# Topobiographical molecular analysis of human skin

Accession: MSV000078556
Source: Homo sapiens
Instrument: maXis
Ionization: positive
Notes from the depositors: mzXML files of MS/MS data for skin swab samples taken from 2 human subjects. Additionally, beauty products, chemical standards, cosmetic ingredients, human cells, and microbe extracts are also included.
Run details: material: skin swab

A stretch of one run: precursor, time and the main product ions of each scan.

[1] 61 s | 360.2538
strong (>30%): 105.0331 163.0750
medium (5-30%): 106.0383 164.0763 213.1608 250.0852 358.1937
weak (<5%): 173.0595 179.0720 247.1245 303.0701

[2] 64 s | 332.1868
strong (>30%): 149.0596
medium (5-30%): 105.0334 106.0365 150.0622

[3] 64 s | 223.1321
strong (>30%): 120.0813 166.0863
medium (5-30%): 79.9767 103.0526 122.0889 131.0480 167.0657 167.0900 177.1010 183.0691 188.1262 200.9705 207.0649 215.0340

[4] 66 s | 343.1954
strong (>30%): 105.0334 163.0752 164.0757
medium (5-30%): 106.0368 126.0331 143.1090 157.0816 166.9852 203.0560 225.9364 229.0252 328.1408 341.2607
weak (<5%): 244.0347

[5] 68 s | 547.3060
strong (>30%): 188.0719 205.0970
medium (5-30%): 118.0648 143.0735 144.0795 146.0598 159.0968 170.0593 189.0748 206.0968 337.1027 338.1040
weak (<5%): 105.0316 163.0724

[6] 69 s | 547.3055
strong (>30%): 146.0601 188.0702 205.0960
medium (5-30%): 118.0645 132.0799 144.0777 189.0732 206.0993 337.1021
weak (<5%): 147.0637 170.0600 338.1057

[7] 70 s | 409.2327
strong (>30%): 146.0590 188.0695 205.0971
medium (5-30%): 115.0531 118.0652 130.0658 132.0801 143.0717 144.0797 147.0592 159.0912 170.0582 189.0740 206.0995

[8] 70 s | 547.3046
strong (>30%): 146.0602 188.0701 205.0962
medium (5-30%): 118.0638 132.0807 144.0798 147.0611 159.0908 189.0727 206.0998 337.1057 338.1004
weak (<5%): 142.0652 143.0721

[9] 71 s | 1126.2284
strong (>30%): 188.0704 205.0973 922.0116
medium (5-30%): 146.0604 147.0632 189.0741 206.0990 677.9741 789.9872 923.0031
weak (<5%): 132.0827

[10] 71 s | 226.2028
strong (>30%): 125.1067 167.1291 184.1560 209.1511
medium (5-30%): 112.0594 119.0846 132.0543 141.9550 145.9319 149.0593 157.1251 163.9366 165.1137 224.0982

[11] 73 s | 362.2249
strong (>30%): 105.0325 163.0750
medium (5-30%): 114.0551 123.1038 130.0648 133.0661 144.0867 157.0876 160.0948 164.0805 188.0734 328.1257 345.1420 345.1671

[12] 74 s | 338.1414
strong (>30%): 144.0829 146.0577 188.0702 189.0719 205.0952
medium (5-30%): 118.0652 119.0664 120.0818 131.0645 142.0639 143.0709 159.0927 170.0600 206.1018

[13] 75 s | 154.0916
strong (>30%): 135.1015
medium (5-30%): 109.0614 113.9638 117.0301 117.0912 135.1291 136.1057 137.1066 141.0542 142.0454 145.0206 145.0661 151.0366

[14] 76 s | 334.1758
strong (>30%): 149.0594
medium (5-30%): 105.0339 110.0730 123.0421 143.0710 150.0637 151.1002 159.0927 251.0136 253.0085 269.1863 299.1094 305.6891 317.1079

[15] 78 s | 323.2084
strong (>30%): 289.1150 306.1427
medium (5-30%): 103.0543 115.0852 120.0818 121.0608 166.0859 243.1194 273.1776 283.0519 285.2801 288.1324 305.7761 307.1452

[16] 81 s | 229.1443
strong (>30%): 118.0854 183.1136
medium (5-30%): 105.0334 149.0558 167.0992 183.0331 184.1176 199.0892 211.1002
weak (<5%): 105.9813 117.0731 119.0871 155.1205

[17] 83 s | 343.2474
strong (>30%): 163.0757 183.0992
medium (5-30%): 105.0335 184.1019

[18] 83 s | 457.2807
strong (>30%): 229.1180
medium (5-30%): 116.0791 183.1121 219.0970 222.1033 229.1546 230.1207 246.0827 247.0756 249.0987 289.1186 314.0750 379.1076 455.1850

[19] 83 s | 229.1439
strong (>30%): 118.0862 183.1137
medium (5-30%): 149.0591 155.1199 184.1163
weak (<5%): 92.1029 116.0719 125.0439 129.0668 135.0251 150.0622 195.0920 200.0639 211.1055

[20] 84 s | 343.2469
strong (>30%): 183.0993
medium (5-30%): 105.0322 163.0746 164.0766 184.1016

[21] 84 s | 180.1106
strong (>30%): 105.0683 141.9540 143.1059 144.1068 171.0837
medium (5-30%): 75.9288 97.9695 125.0995 127.0104 153.0741 158.9698 159.0676 168.0945 177.1164

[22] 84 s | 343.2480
strong (>30%): 163.0756 183.0998
medium (5-30%): 105.0332 164.0787 184.1026

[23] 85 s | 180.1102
strong (>30%): 143.1064 162.0806 165.0873 171.0840
medium (5-30%): 127.0050 127.0508 141.9575 145.0493 157.0378 158.0773 159.9691 166.0564 167.0546 173.0647

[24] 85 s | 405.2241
strong (>30%): 245.0691
medium (5-30%): 143.1094 155.0413 163.0755 173.0412 182.9427 199.0613 217.0707 246.0777 263.0755 303.0908 307.1021 341.1655 359.1716

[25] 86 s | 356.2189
strong (>30%): 105.0377 110.0687 151.0341 163.0739 199.0648 239.0841 244.0813 259.1363 277.1220 289.0678 293.0434 310.1699 311.0695 320.6562

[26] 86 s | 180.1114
strong (>30%): 118.0475 120.0440 123.0067 123.0222 136.1085 137.0566 141.9553 143.1059 161.0523 162.0657 163.1359 167.0777 168.0789 171.0846

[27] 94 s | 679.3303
strong (>30%): 337.1048 365.1339
medium (5-30%): 338.1045 366.1381 676.9625
weak (<5%): 215.0631 300.0246 316.2034 364.7213 406.0102 522.5962 570.8895

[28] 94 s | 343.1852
strong (>30%): 105.0337 163.0758
medium (5-30%): 106.0364 107.1347 129.1006 164.0796 167.1059 199.0414 327.0754
weak (<5%): 155.0805 165.0867 166.0743 277.1782 303.0007

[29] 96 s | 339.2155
strong (>30%): 181.0825 337.1041
medium (5-30%): 121.0378 182.0848 321.1052
weak (<5%): 180.0602 204.0658 249.1174 294.7304 321.3257

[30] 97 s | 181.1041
strong (>30%): 97.9670 99.0489 109.1003 113.9623 118.0454 124.9905 138.0220 141.9587 151.0708 154.9839 155.9756 159.9686 165.0894 179.0036

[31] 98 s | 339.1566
strong (>30%): 337.1050
medium (5-30%): 181.0819 183.0975
weak (<5%): 192.0793 240.1469

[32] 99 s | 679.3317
strong (>30%): 337.1030 365.1364 366.1394
medium (5-30%): 105.0377 112.0361 160.9841 220.0987 244.0221 308.9933 318.6760 338.1102 345.1320 367.1395 529.0750

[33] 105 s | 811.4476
strong (>30%): 110.0728 122.0713 138.0647 183.1228 187.1103 193.1046 211.1126 218.0986 239.1095 241.0760 263.1198 317.1800 335.1799 615.1813

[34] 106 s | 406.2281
strong (>30%): 110.0720 138.0920 147.0763 183.1126 211.1079 298.1353 301.1317 326.1443 379.1550 388.1745 397.1756 397.6811
medium (5-30%): 239.1137 388.6704

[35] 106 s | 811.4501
strong (>30%): 110.0711 111.0717 138.0733 183.1137 225.0436 233.0659 239.1137 267.1079 280.1289 342.9489 381.1815 554.0505 699.9742 790.0499

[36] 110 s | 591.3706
strong (>30%): 249.1552
medium (5-30%): 250.1602 365.1338
weak (<5%): 251.1624 533.2453 555.7510 579.7794

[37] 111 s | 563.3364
strong (>30%): 249.1574
medium (5-30%): 250.1597 337.1055 365.1273
weak (<5%): 251.1238

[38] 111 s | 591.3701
strong (>30%): 249.1580
medium (5-30%): 250.1607 337.1041 365.1344 366.1440 579.4347
weak (<5%): 163.0783 188.1071 201.0014 229.0237 558.7220 572.4870 585.5242 589.5292

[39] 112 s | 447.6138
strong (>30%): 110.0717 129.1025 141.0990 155.0681 159.0821 217.0880 249.1587 253.0954 261.1092 262.1375 290.1268 415.6783 440.2443 445.1877

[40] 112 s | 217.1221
strong (>30%): 144.0804
medium (5-30%): 102.0474 117.0572 143.0738 145.0832 155.0551 188.0697
weak (<5%): 105.0339 132.0800 151.0732 169.0935 174.9925

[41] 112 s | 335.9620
strong (>30%): 110.0722 127.0381 129.1014 134.0449 150.0643 171.0780 199.0722 221.1117 326.1698 331.6764 331.9225
medium (5-30%): 114.0954 123.0905 242.0043

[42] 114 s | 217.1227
strong (>30%): 144.0812
medium (5-30%): 97.0663 99.0806 105.0321 106.0406 115.0526 143.0724 145.0791 156.0651 160.9827 169.0755 189.0655 200.1651 215.0865

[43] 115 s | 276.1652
strong (>30%): 188.0701 205.0954
medium (5-30%): 105.0344 114.0126 118.0627 123.0465 129.1007 136.0770 146.0583 186.9989 189.0773 206.1066 207.1250 260.1648

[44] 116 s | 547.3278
strong (>30%): 337.1042
medium (5-30%): 118.0865 129.1012 137.0822 149.0550 156.0789 225.0794 276.1320 303.1703 330.1030 338.1034 508.9145 538.4714 545.5887

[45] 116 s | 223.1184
strong (>30%): 117.0709 118.0626 123.0807 135.0805 147.0412 161.1005 163.0797 176.1280 184.9651 191.1077 197.1277 203.0928 207.1021 221.0467

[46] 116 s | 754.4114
strong (>30%): 271.1037 328.1191 330.1729 392.1761 454.1843 463.1829 495.1952 597.2711 619.2714 640.2612 644.9600 661.7873 681.3074 722.8412

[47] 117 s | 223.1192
strong (>30%): 107.0853 116.0705 128.0657 137.9635 145.0971 172.0564 172.1164 179.0621 197.1009 197.1238 200.0891 200.1313 205.0842 207.0477

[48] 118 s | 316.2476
strong (>30%): 105.0336 149.0597
medium (5-30%): 150.0623 216.1269
weak (<5%): 99.0430 129.0644 133.0638 147.0966 175.1015 193.1168 199.1815 229.1214 247.0786 296.1078

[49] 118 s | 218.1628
strong (>30%): 183.1003
medium (5-30%): 97.0623 99.0449 105.0329 119.0954 121.0672 125.0618 137.0905 139.1079 165.0509 165.0922 176.9919 195.0474 199.1087

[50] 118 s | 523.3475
strong (>30%): 84.0786 129.1025 134.0427 155.1152 156.0949 226.1562 237.0839 352.1825 365.1356 403.1668 408.2184 456.2023 506.1644 521.2519

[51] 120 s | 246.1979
strong (>30%): 187.0971
medium (5-30%): 110.9781 113.0699 130.0921 130.9599 137.0614 139.0541 161.0423 176.0068 186.9201 216.1201 217.0506 221.1089 241.0096

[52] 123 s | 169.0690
strong (>30%): 141.0538
medium (5-30%): 95.0843 98.0344 109.0280 111.0078 112.0047 123.0376 125.0632 126.0314 130.0128 142.0597 151.0765 159.0676 167.0691

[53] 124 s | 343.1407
strong (>30%): 105.0346 163.0744
medium (5-30%): 120.0630 164.0762 171.0978 181.0479 192.1124 193.0471 243.0634 283.1675 317.1060 329.1701 341.1306 341.2756

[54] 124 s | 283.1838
strong (>30%): 109.1034 123.0553 159.1127 160.0168 165.0152 219.1432 220.0595 221.1325 231.0607 242.0749 265.1387 265.2533 281.1115 281.1459

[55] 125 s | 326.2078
strong (>30%): 280.1657
medium (5-30%): 90.0572 110.0699 129.1028 129.1232 133.0614 157.1299 171.1015 187.1130 211.1562 281.1620 282.1806 283.1864 308.1551

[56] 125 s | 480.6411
strong (>30%): 110.0744 118.0864 126.0531 129.1017 135.1013 147.0477 183.0286 331.1444 333.1625 352.1693 413.2594 434.1447 478.1358 478.6527

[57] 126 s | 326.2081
strong (>30%): 280.1639
medium (5-30%): 98.0364 110.0726 168.0901 251.0893 252.0730 252.0951 262.1541 281.1622 282.1797 285.2769 307.0392 308.1569 309.1484

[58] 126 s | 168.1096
strong (>30%): 149.1167
medium (5-30%): 108.0877 112.0472 117.0892 121.0493 125.9861 129.0197 131.1066 150.1203 165.0443
weak (<5%): 116.8623 141.0543 158.0510 159.0826

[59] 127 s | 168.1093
strong (>30%): 117.0909 149.1168
medium (5-30%): 103.0441 107.0853 111.0806 112.0455 117.0430 131.1084 135.0435 139.0587 150.1216 158.0535 165.0433 166.1230

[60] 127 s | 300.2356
strong (>30%): 137.0594
medium (5-30%): 94.0443 107.0515 122.0383 133.0853 157.1351 169.0601 177.1086 257.2455 273.1114 283.1719 284.1739
weak (<5%): 145.0684 178.1170
